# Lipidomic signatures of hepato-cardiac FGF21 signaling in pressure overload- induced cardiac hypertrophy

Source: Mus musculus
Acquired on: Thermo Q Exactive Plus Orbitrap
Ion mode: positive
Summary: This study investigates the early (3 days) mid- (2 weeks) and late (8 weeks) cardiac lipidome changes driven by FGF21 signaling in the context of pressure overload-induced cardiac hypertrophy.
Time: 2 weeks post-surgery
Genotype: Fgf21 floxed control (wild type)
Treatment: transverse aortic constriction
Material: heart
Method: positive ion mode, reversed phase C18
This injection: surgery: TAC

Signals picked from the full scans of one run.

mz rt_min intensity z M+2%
200.003 11.69 8.9e4 - -
660.556 11.71 9.7e5 1 10
167.154 11.71 8.7e5 - -
171.185 11.71 6.7e5 - -
832.651 11.71 3.7e5 - -
432.237 11.71 7.8e4 - -
1215.929 11.71 7.8e4 - -
830.680 11.71 7.5e4 - -
792.626 11.73 1.4e6 1 -
799.606 11.73 2.1e5 - -
1210.879 11.73 1.6e5 1 -
891.538 11.73 1.4e5 - -
1194.411 11.73 1.2e5 - -
787.889 11.73 1.2e5 - -
817.073 11.73 1.1e5 2 -
226.120 11.73 8.6e4 - -
1205.906 11.74 1.4e5 - -
856.640 11.74 1.4e5 - -
849.620 11.74 1.3e5 - -
628.603 11.74 1.0e5 1 -
337.273 11.74 7.2e4 - -
826.630 11.76 8.3e5 1 17
573.068 11.76 1.4e5 - -
789.341 11.76 1.3e5 - -
744.592 11.76 1.1e5 - -
834.581 11.76 1.1e5 - -
460.281 11.76 1.0e5 - -
1245.373 11.76 9.2e4 - -
197.278 11.77 3.3e5 - -
782.597 11.77 2.6e5 - -
800.105 11.77 2.2e5 - -
185.076 11.77 1.6e5 - -
858.094 11.77 1.5e5 2 -
197.275 11.77 1.4e5 - -
824.616 11.77 1.2e5 - -
1212.383 11.77 1.2e5 - -
875.718 11.77 1.0e5 - -
1201.895 11.77 1.0e5 - -
773.590 11.77 9.3e4 - -
399.346 11.77 8.5e4 - -
339.288 11.77 8.2e4 - -
720.553 11.77 7.3e4 - -
807.588 11.79 1.2e5 2 -
817.074 11.79 1.0e5 - -
541.972 11.79 8.2e4 - -
807.633 11.80 4.9e5 1 -
766.576 11.80 4.7e5 1 -
792.576 11.80 2.4e5 - -
550.627 11.80 2.3e5 1 -
150.128 11.80 2.0e5 - -
1204.400 11.80 1.5e5 2 -
1193.409 11.80 1.2e5 2 -
857.642 11.80 9.1e4 - -
734.606 11.82 5.1e5 1 -
1245.874 11.82 8.9e4 - -
542.374 11.82 7.7e4 - -
780.592 11.83 1.9e6 1 -
905.692 11.83 1.5e5 1 -
889.734 11.83 1.0e5 - -
788.364 11.83 9.8e4 - -
790.573 11.85 1.6e6 1 -
816.589 11.85 7.6e4 - -
933.772 11.86 1.5e5 - -
736.612 11.86 1.2e5 - -
1211.381 11.87 1.9e5 - -
564.384 11.87 9.2e4 - -
602.586 11.87 7.7e4 - -
811.096 11.88 2.8e5 - -
828.639 11.88 8.0e4 - -
432.237 11.88 7.1e4 - -
847.652 11.90 1.3e5 - -
752.510 11.91 1.2e5 - -
1376.139 11.91 1.1e5 - -
849.678 11.91 7.9e4 - -
751.843 11.93 1.1e5 3 -
883.686 11.93 9.8e4 - -
879.588 11.93 8.5e4 - -
802.629 11.93 7.1e4 - -
548.539 11.94 1.4e6 1 9
164.143 11.94 4.4e5 - -
818.564 11.94 4.3e5 1 -
826.571 11.96 5.2e5 1 -
195.122 11.96 1.5e5 - -
655.565 11.96 9.1e4 - -
804.625 11.96 8.9e4 - -
1377.144 11.96 8.6e4 - -
770.570 11.97 9.8e5 1 13
588.532 11.97 2.1e5 1 -
653.656 11.97 1.8e5 1 -
667.670 11.97 1.2e5 1 -
844.604 11.97 1.1e5 1 -
610.588 11.97 7.9e4 - -
625.624 11.97 7.2e4 - -
180.138 11.98 1.2e5 - -
848.654 11.98 7.7e4 - -
1240.859 11.98 7.1e4 - -
921.724 12.01 1.6e5 - -
624.603 12.01 8.7e4 - -
842.567 12.04 2.7e5 1 -
847.655 12.04 9.4e4 - -
1251.829 12.04 8.0e4 1 -
878.585 12.07 1.6e5 - -
781.620 12.07 1.1e5 1 -
716.560 12.07 7.4e4 - -
896.684 12.10 9.1e4 1 -
868.557 12.10 7.9e4 1 -
860.613 12.12 2.1e5 1 -
895.576 12.12 1.7e5 1 -
615.496 12.13 1.4e6 1 7
313.273 12.13 3.5e5 1 -
638.572 12.13 2.4e5 1 -
694.635 12.13 8.7e4 - -
631.470 12.14 3.0e5 1 -
337.273 12.14 2.3e5 1 -
575.503 12.14 1.8e5 1 -
593.514 12.14 6.9e4 - -
195.123 12.16 1.4e5 - -
864.628 12.16 1.1e5 - -
652.588 12.16 1.1e5 - -
864.647 12.19 1.2e6 1 18
327.008 12.19 7.6e4 - -
886.629 12.20 7.7e4 1 -
169.170 12.22 6.0e5 - -
730.575 12.23 1.0e6 1 11
760.622 12.23 1.1e5 - -
172.189 12.23 1.0e5 - -
804.590 12.24 3.0e5 1 -
858.669 12.24 6.9e4 - -
836.613 12.26 1.6e6 - -
872.685 12.26 5.0e5 1 17
742.536 12.26 2.6e5 1 -
852.587 12.26 1.6e5 - -
921.591 12.29 1.1e5 1 -
853.591 12.30 7.8e4 - -
837.617 12.31 7.6e5 - -
823.605 12.33 1.4e5 - -
680.583 12.33 7.0e4 - -
184.985 12.35 1.3e5 - -
800.557 12.38 2.9e5 1 -
678.603 12.43 2.4e5 1 -
657.486 12.45 4.9e5 1 -
664.588 12.45 3.4e5 1 -
339.289 12.45 1.7e5 - -
601.519 12.45 1.5e5 1 -
619.530 12.45 1.5e5 1 -
720.650 12.45 1.3e5 1 -
793.594 12.45 7.3e4 - -
756.635 12.47 5.2e5 1 16
778.616 12.47 4.7e5 1 17
178.122 12.47 2.1e5 - -
337.273 12.47 1.9e5 - -
872.616 12.47 7.0e4 - -
614.548 12.48 6.8e5 1 8
693.687 12.48 2.8e5 1 -
651.640 12.48 1.2e5 1 -
574.556 12.50 1.7e6 1 8
650.620 12.50 5.1e5 1 10
636.604 12.50 3.9e5 1 12
679.671 12.50 3.3e5 1 -
795.635 12.50 2.0e5 - -
738.624 12.50 1.6e5 1 -
754.575 12.53 5.6e5 1 11
763.660 12.53 2.0e5 - -
809.589 12.54 4.0e5 - -
195.123 12.54 1.5e5 - -
787.668 12.54 1.1e5 - -
783.636 12.55 1.6e5 1 -
352.232 12.55 1.0e5 - -
761.654 12.57 1.7e6 1 -
808.586 12.58 8.0e5 - -
624.236 12.58 1.6e5 1 -
302.196 12.58 8.4e4 - -
890.663 12.59 2.3e5 1 -
831.572 12.59 8.5e4 - -
716.559 12.61 1.8e5 1 -
847.690 12.61 1.5e5 - -
787.669 12.61 1.1e5 - -
618.582 12.61 9.4e4 1 -
1492.131 12.62 2.4e5 1 43
606.554 12.62 1.3e5 - -
774.638 12.62 9.9e4 1 -
846.637 12.63 2.2e5 - -
768.552 12.65 1.9e6 1 11
833.674 12.65 2.5e5 1 -
848.693 12.65 8.3e4 - -
272.185 12.65 6.9e4 - -
790.534 12.66 3.8e5 1 -
605.551 12.66 2.9e5 - -
660.557 12.66 1.6e5 1 -
784.527 12.66 9.5e4 1 -
872.652 12.66 8.4e4 - -
288.180 12.66 6.9e4 - -
665.512 12.66 6.9e4 - -
847.641 12.68 1.1e5 - -
195.123 12.72 1.4e5 - -
334.222 12.74 9.6e4 - -
774.591 12.75 1.1e5 - -
239.224 12.78 7.8e4 - -
211.193 12.79 1.4e5 - -
473.264 12.79 1.4e5 - -
